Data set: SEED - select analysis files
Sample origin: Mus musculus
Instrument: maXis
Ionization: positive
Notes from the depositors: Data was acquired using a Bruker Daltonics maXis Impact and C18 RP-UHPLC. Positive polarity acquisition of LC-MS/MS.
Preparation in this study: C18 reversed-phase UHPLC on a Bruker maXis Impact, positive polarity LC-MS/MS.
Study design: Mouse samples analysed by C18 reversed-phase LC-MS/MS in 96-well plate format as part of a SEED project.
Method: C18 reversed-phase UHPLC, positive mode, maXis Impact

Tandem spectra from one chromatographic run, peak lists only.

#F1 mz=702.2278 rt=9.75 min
```
699.980; 215
699.469; 536
698.973; 1000
698.468; 320
429.101; 185
371.112; 301
360.039; 129
359.040; 479
357.077; 155
356.079; 383
355.080; 711
299.070; 492
297.093; 119
285.016; 187
226.957; 200
225.049; 152
224.069; 142
223.071; 401
```

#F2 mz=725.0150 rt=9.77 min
```
707.469; 59
705.498; 66
704.496; 79
621.434; 50
341.201; 76
319.224; 88
313.208; 55
261.176; 142
233.182; 100
229.150; 49
226.959; 50
203.134; 324
200.129; 145
175.138; 87
157.129; 63
145.089; 128
117.093; 198
87.047; 1000
```

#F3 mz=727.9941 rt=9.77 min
```
727.993; 1000
726.187; 62
725.843; 94
725.512; 129
725.170; 106
724.836; 91
705.492; 25
704.992; 30
704.493; 27
649.435; 21
417.256; 38
399.252; 28
233.181; 20
203.133; 82
200.130; 25
145.089; 30
117.094; 32
87.046; 325
```

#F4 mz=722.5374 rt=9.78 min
```
707.470; 55
704.500; 75
597.407; 58
515.331; 65
505.362; 54
475.304; 96
417.253; 75
399.251; 49
341.202; 85
319.220; 109
261.180; 130
203.134; 323
200.127; 133
175.140; 174
145.092; 77
117.096; 195
115.079; 50
87.047; 1000
```

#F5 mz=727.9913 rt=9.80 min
```
727.995; 1000
726.189; 57
725.842; 70
725.510; 104
725.171; 94
724.829; 78
704.995; 21
704.489; 45
649.433; 30
591.382; 21
573.372; 20
417.256; 29
341.200; 36
319.225; 21
203.136; 61
200.126; 23
145.091; 21
87.047; 289
```

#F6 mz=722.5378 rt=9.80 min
```
707.474; 44
533.343; 47
475.303; 40
417.260; 50
399.245; 46
341.202; 68
261.182; 59
233.184; 114
204.142; 47
203.136; 255
200.127; 88
186.130; 38
175.137; 117
157.130; 59
145.093; 97
117.095; 172
88.050; 57
87.047; 1000
```

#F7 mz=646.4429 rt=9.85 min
```
646.445; 1000
623.942; 47
429.291; 50
371.245; 45
330.900; 34
157.128; 102
99.084; 60
81.034; 37
```

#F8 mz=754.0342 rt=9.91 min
```
751.510; 122
233.186; 100
216.928; 179
203.134; 516
175.143; 209
145.089; 110
117.094; 216
87.047; 1000
```

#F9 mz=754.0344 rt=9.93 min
```
734.015; 62
733.511; 68
429.287; 56
417.258; 51
341.200; 56
261.177; 78
233.180; 92
229.155; 72
226.957; 65
204.137; 50
203.135; 296
200.127; 49
145.089; 92
117.094; 145
115.078; 43
88.052; 51
87.046; 1000
81.034; 67
```

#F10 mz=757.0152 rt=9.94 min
```
757.016; 1000
754.532; 29
733.997; 21
733.509; 40
533.344; 21
417.253; 28
341.208; 25
319.218; 25
261.175; 48
229.151; 21
226.959; 26
216.929; 24
203.134; 90
200.127; 29
158.970; 22
145.091; 24
117.095; 26
87.047; 298
```

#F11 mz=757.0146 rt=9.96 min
```
757.014; 1000
754.539; 20
734.008; 28
733.508; 49
649.429; 21
591.387; 26
533.337; 26
475.306; 21
417.256; 20
359.218; 21
341.199; 21
261.178; 32
229.150; 21
203.133; 75
200.126; 39
145.088; 22
87.047; 329
81.032; 22
```

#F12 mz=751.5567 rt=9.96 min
```
749.517; 55
733.511; 86
725.840; 56
649.426; 53
591.386; 69
417.263; 62
341.202; 53
319.219; 88
261.175; 97
233.179; 67
204.136; 82
203.134; 344
200.126; 95
175.140; 87
145.089; 72
117.096; 134
87.047; 1000
81.034; 97
```

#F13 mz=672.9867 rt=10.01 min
```
671.440; 120
670.456; 232
669.949; 1000
669.447; 602
652.454; 106
646.936; 104
353.237; 88
352.848; 149
295.194; 87
233.182; 200
200.954; 108
175.139; 137
157.127; 580
117.096; 101
99.083; 119
```

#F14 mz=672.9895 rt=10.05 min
```
671.453; 137
670.450; 353
669.951; 833
669.447; 712
652.969; 217
652.457; 261
527.359; 146
429.291; 161
411.280; 182
371.248; 247
352.844; 192
215.171; 242
175.135; 134
157.127; 1000
117.095; 353
115.078; 207
99.085; 438
87.046; 211
```

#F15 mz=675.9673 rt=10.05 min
```
675.967; 1000
652.456; 24
429.295; 28
371.253; 45
215.174; 24
158.133; 25
157.128; 148
115.076; 31
99.086; 62
```

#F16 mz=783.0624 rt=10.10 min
```
783.051; 85
763.044; 88
762.529; 75
737.526; 70
417.256; 103
341.205; 83
319.216; 77
261.177; 132
233.183; 84
229.149; 125
203.134; 476
200.127; 135
175.137; 161
157.126; 138
117.094; 238
99.085; 83
87.047; 1000
81.033; 85
```

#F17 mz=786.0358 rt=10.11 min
```
786.036; 1000
784.231; 60
783.888; 83
783.554; 97
783.053; 21
763.038; 22
707.476; 25
417.255; 20
359.222; 19
341.204; 27
319.224; 28
261.178; 44
229.150; 25
204.137; 23
203.134; 97
200.128; 56
145.090; 26
87.047; 247
```

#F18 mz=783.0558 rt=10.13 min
```
783.055; 79
763.036; 75
762.535; 73
591.385; 83
475.297; 68
417.257; 69
261.175; 164
233.185; 92
229.147; 85
203.133; 399
200.126; 147
175.136; 144
145.090; 146
117.094; 222
99.083; 75
88.049; 87
87.047; 1000
81.034; 96
```

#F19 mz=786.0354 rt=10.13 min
```
786.037; 1000
784.230; 48
783.892; 88
783.560; 110
763.033; 28
649.427; 20
591.388; 23
533.341; 27
417.258; 27
359.214; 30
319.219; 21
261.178; 49
258.171; 21
203.134; 70
200.128; 38
145.089; 34
88.052; 21
87.046; 225
```

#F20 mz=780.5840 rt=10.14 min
```
762.539; 51
534.347; 49
475.305; 47
417.260; 107
341.204; 71
319.218; 78
261.177; 183
233.181; 94
229.151; 65
203.134; 260
200.126; 144
175.133; 75
157.127; 65
145.091; 64
117.095; 136
99.084; 47
87.046; 1000
81.033; 70
```

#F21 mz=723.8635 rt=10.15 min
```
679.473; 314
563.383; 182
554.386; 178
525.363; 215
505.344; 330
496.344; 209
467.326; 296
447.308; 296
438.798; 225
438.301; 296
409.278; 237
389.269; 173
226.959; 226
203.133; 313
175.139; 347
117.094; 442
115.078; 221
87.047; 1000
```

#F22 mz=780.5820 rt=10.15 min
```
765.513; 72
707.475; 110
475.296; 89
417.255; 113
359.215; 118
356.081; 53
319.219; 78
261.178; 80
233.181; 126
229.146; 125
204.137; 60
203.135; 358
200.126; 152
157.126; 85
145.091; 89
117.095; 178
87.046; 1000
81.032; 106
```

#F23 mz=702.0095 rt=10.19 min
```
700.481; 91
699.974; 248
699.461; 302
698.972; 1000
698.468; 627
681.482; 203
429.293; 162
362.933; 119
226.959; 602
215.167; 114
206.148; 121
177.118; 117
158.131; 157
157.126; 397
117.095; 184
115.080; 106
99.083; 205
```

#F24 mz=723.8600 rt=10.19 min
```
720.507; 321
720.012; 232
680.485; 240
679.483; 210
621.438; 245
563.390; 429
554.884; 211
525.359; 326
505.349; 329
496.847; 288
467.315; 206
447.309; 385
438.304; 317
409.276; 252
389.261; 505
175.136; 239
117.094; 657
87.047; 1000
```

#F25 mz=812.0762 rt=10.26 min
```
812.077; 65
791.555; 54
591.385; 46
475.298; 47
417.263; 64
319.221; 72
291.228; 56
261.178; 141
233.185; 77
229.151; 63
204.139; 54
203.133; 318
200.128; 149
175.136; 86
157.126; 51
145.089; 106
117.093; 130
87.046; 1000
```

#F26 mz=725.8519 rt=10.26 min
```
725.847; 1000
679.476; 118
621.430; 173
583.409; 75
563.391; 86
554.882; 71
525.361; 84
505.340; 78
467.324; 166
447.304; 115
438.298; 129
409.783; 134
409.278; 78
226.958; 94
175.137; 119
157.130; 81
117.094; 239
87.046; 204
```

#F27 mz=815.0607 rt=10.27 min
```
815.058; 1000
813.087; 25
812.582; 29
812.076; 25
792.053; 22
475.297; 25
417.259; 30
359.208; 24
341.204; 21
261.176; 49
258.170; 21
229.149; 22
203.133; 80
200.128; 59
145.089; 34
117.093; 23
87.046; 248
81.033; 25
```

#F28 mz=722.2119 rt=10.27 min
```
679.475; 394
621.435; 328
563.387; 355
505.347; 449
496.848; 309
496.335; 300
467.322; 457
447.305; 381
438.294; 265
409.284; 333
389.266; 427
233.182; 398
226.955; 363
203.135; 276
175.138; 536
157.127; 387
117.095; 1000
87.047; 637
```

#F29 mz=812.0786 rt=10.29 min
```
812.073; 117
475.302; 57
417.257; 107
341.203; 55
319.219; 52
287.199; 48
261.177; 143
233.181; 97
229.150; 50
203.133; 374
200.125; 130
175.139; 98
145.090; 70
117.094; 202
115.079; 62
88.050; 68
87.046; 1000
81.034; 49
```

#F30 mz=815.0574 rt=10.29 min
```
815.057; 1000
812.578; 39
792.060; 15
707.473; 15
649.426; 17
533.346; 26
475.297; 31
417.252; 22
399.246; 25
341.202; 20
319.215; 19
261.176; 51
229.149; 18
203.134; 75
200.128; 55
145.090; 31
87.046; 206
81.033; 15
```

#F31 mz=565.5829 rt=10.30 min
```
565.576; 126
563.389; 91
563.344; 63
562.340; 35
328.351; 51
327.345; 237
311.321; 181
310.319; 952
309.334; 134
300.316; 62
299.313; 225
283.291; 207
282.287; 1000
281.303; 183
226.959; 247
216.927; 42
158.968; 244
90.978; 103
```

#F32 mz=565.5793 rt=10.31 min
```
565.585; 78
563.392; 113
562.338; 72
328.346; 36
327.346; 222
322.871; 30
311.323; 227
310.319; 1000
309.333; 184
300.318; 71
299.314; 243
283.292; 181
282.287; 932
281.305; 117
226.958; 262
216.926; 40
158.968; 174
90.980; 110
```

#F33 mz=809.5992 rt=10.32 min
```
765.511; 63
649.429; 74
533.339; 88
475.295; 76
457.290; 61
417.255; 68
359.221; 56
319.217; 96
291.225; 60
261.174; 187
233.180; 93
229.148; 76
203.134; 380
200.130; 160
175.136; 82
145.090; 156
117.094; 104
87.046; 1000
```

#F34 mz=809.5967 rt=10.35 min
```
791.558; 58
765.522; 69
707.467; 58
533.343; 61
475.287; 69
417.252; 64
341.192; 62
319.217; 108
261.177; 83
233.184; 130
229.148; 90
203.134; 424
200.125; 101
175.139; 77
145.089; 71
117.095; 86
88.048; 55
87.047; 1000
```

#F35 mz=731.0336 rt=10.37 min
```
729.499; 80
728.991; 148
728.494; 303
727.994; 1000
727.489; 806
711.013; 107
704.998; 61
698.465; 72
371.251; 62
273.212; 63
233.182; 94
226.957; 155
215.168; 76
177.123; 96
157.127; 436
117.093; 146
115.075; 69
87.048; 101
```

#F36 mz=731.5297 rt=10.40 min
```
728.999; 163
728.499; 647
727.993; 1000
727.495; 145
711.005; 244
704.978; 144
698.489; 160
429.293; 178
226.957; 304
215.167; 220
177.118; 208
158.971; 324
158.128; 138
157.126; 810
117.093; 240
115.078; 267
99.084; 225
87.048; 207
```

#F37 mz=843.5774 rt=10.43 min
```
843.579; 1000
841.943; 26
841.605; 70
841.245; 21
841.102; 32
821.061; 19
475.302; 18
262.184; 17
261.177; 36
258.172; 30
229.153; 24
216.930; 18
203.132; 87
200.129; 58
145.091; 61
117.093; 30
87.046; 264
81.033; 22
```

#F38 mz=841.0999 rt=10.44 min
```
841.103; 164
821.075; 88
430.924; 101
362.933; 107
319.217; 110
261.175; 292
233.181; 142
229.147; 89
226.957; 161
204.134; 81
203.134; 844
200.127; 293
175.140; 110
157.133; 84
145.089; 129
117.094; 319
115.079; 115
87.046; 1000
```

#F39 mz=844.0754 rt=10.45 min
```
844.079; 1000
842.261; 28
842.103; 23
841.939; 28
841.604; 57
841.095; 37
823.557; 21
765.516; 27
417.252; 39
341.208; 22
319.221; 22
261.178; 59
229.150; 26
226.957; 22
203.134; 114
200.128; 54
145.091; 47
87.047; 297
```

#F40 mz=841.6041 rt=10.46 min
```
841.599; 124
823.561; 73
821.070; 74
457.289; 64
417.258; 103
319.216; 100
261.175; 217
233.181; 128
229.150; 74
226.959; 203
203.133; 375
200.127; 223
175.137; 80
145.091; 262
117.094; 171
99.084; 80
88.047; 62
87.046; 1000
```

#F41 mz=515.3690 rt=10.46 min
```
515.365; 1000
513.415; 57
243.949; 56
226.956; 88
175.036; 58
158.969; 117
107.968; 54
```

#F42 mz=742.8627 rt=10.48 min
```
621.433; 280
563.382; 178
438.292; 247
429.290; 198
417.254; 271
287.190; 178
261.176; 202
233.183; 202
229.151; 227
226.957; 231
216.931; 375
203.135; 633
175.136; 320
158.967; 342
145.090; 204
117.092; 316
115.080; 209
87.046; 1000
```

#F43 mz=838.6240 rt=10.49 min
```
820.584; 50
533.345; 117
429.295; 56
417.253; 98
341.205; 73
319.216; 92
261.177; 142
233.182; 135
229.146; 103
226.957; 98
203.133; 375
200.126; 203
175.140; 137
157.127; 66
145.090; 92
117.092; 85
115.075; 53
87.047; 1000
```

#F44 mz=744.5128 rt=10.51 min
```
744.515; 1000
741.508; 85
568.381; 48
496.338; 50
475.297; 50
438.300; 59
423.281; 58
417.254; 86
380.254; 49
255.167; 50
244.175; 63
226.962; 52
203.134; 166
175.137; 68
117.094; 111
99.081; 49
87.046; 413
81.036; 51
```

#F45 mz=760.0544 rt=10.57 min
```
758.014; 172
757.517; 298
757.013; 1000
756.513; 573
740.026; 113
727.485; 78
353.245; 67
295.194; 69
226.955; 260
218.924; 129
216.929; 249
215.171; 124
177.123; 111
158.129; 197
157.126; 566
117.094; 135
101.096; 66
99.082; 169
```

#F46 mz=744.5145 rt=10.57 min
```
744.512; 1000
742.508; 93
741.504; 162
737.525; 157
728.844; 93
679.472; 87
621.435; 90
563.389; 80
505.347; 115
467.824; 79
447.305; 80
423.280; 77
203.134; 145
200.125; 115
175.138; 146
157.128; 85
117.094; 155
87.046; 417
```

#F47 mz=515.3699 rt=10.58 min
```
515.367; 1000
243.943; 86
226.957; 111
175.038; 55
158.967; 159
128.958; 58
107.971; 80
90.978; 114
```

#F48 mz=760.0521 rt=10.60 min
```
757.512; 636
757.013; 1000
756.509; 810
727.988; 128
362.939; 97
352.903; 146
226.959; 460
216.929; 179
215.167; 128
177.122; 100
175.140; 112
158.970; 109
158.132; 101
157.126; 500
117.093; 203
115.076; 105
99.081; 140
87.047; 163
```

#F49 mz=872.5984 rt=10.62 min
```
872.598; 1000
870.611; 70
870.117; 58
843.565; 17
533.341; 26
457.292; 18
417.251; 19
261.179; 51
229.149; 44
226.959; 41
203.133; 93
200.127; 70
175.139; 17
157.128; 16
145.089; 59
117.094; 27
99.083; 21
87.046; 291
```

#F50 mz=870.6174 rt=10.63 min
```
870.623; 209
533.343; 89
417.253; 144
341.200; 132
319.222; 125
261.177; 213
255.164; 94
233.184; 115
229.147; 131
226.959; 144
203.133; 480
200.128; 170
175.136; 182
157.126; 116
145.090; 254
117.094; 277
87.046; 1000
81.032; 71
```

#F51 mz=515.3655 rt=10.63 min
```
515.366; 1000
226.957; 175
158.969; 165
107.971; 49
90.978; 52
```

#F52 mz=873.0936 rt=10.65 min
```
873.100; 1000
871.120; 44
870.622; 68
870.121; 32
765.514; 18
475.302; 21
417.259; 27
341.201; 28
319.221; 24
316.210; 17
261.177; 35
226.956; 50
203.134; 109
200.129; 41
157.127; 31
145.090; 31
99.082; 20
87.047; 242
```

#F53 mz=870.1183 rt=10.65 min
```
870.122; 245
707.463; 107
475.305; 79
417.262; 161
319.222; 112
261.176; 164
258.172; 115
233.180; 100
229.152; 142
226.956; 155
203.133; 470
200.128; 197
175.137; 189
157.127; 79
145.090; 157
117.094; 168
99.083; 86
87.046; 1000
```

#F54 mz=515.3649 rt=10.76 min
```
515.365; 1000
513.351; 48
226.954; 53
175.039; 49
158.969; 147
107.968; 75
90.977; 97
```

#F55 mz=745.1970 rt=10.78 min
```
745.192; 1000
737.513; 62
679.468; 84
621.428; 67
612.428; 58
554.383; 61
505.346; 100
496.341; 131
467.823; 59
467.320; 118
447.306; 99
438.297; 107
409.275; 83
186.130; 75
175.135; 77
157.107; 57
117.092; 130
87.046; 135
```

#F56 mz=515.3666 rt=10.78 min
```
515.366; 1000
226.957; 69
158.969; 158
107.970; 63
90.979; 117
```

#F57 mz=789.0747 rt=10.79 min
```
789.070; 196
787.539; 157
787.036; 262
786.535; 816
786.030; 1000
785.529; 927
756.498; 108
447.914; 106
226.956; 188
216.928; 301
215.174; 163
175.140; 112
157.127; 368
117.093; 196
115.080; 156
99.085; 102
90.980; 104
87.046; 180
```

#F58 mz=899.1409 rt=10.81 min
```
899.140; 244
417.257; 158
319.218; 132
313.202; 77
287.193; 108
261.177; 169
233.180; 158
229.146; 112
226.957; 221
216.929; 100
203.132; 355
200.127; 180
175.136; 282
145.089; 127
117.093; 194
99.082; 97
87.046; 1000
81.034; 120
```

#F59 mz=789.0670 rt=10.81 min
```
789.066; 109
787.031; 170
786.539; 528
786.033; 1000
785.908; 83
785.533; 821
785.476; 83
757.014; 118
226.957; 333
218.930; 84
216.926; 173
206.147; 102
177.121; 108
157.126; 560
117.095; 97
99.083; 196
87.048; 85
```

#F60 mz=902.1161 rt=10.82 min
```
902.119; 1000
900.137; 28
899.647; 88
899.134; 38
362.934; 34
359.212; 25
319.217; 26
261.177; 39
258.170; 27
229.147; 52
226.958; 54
203.130; 99
200.126; 80
175.132; 26
157.126; 25
88.050; 31
87.047; 238
81.033; 30
```
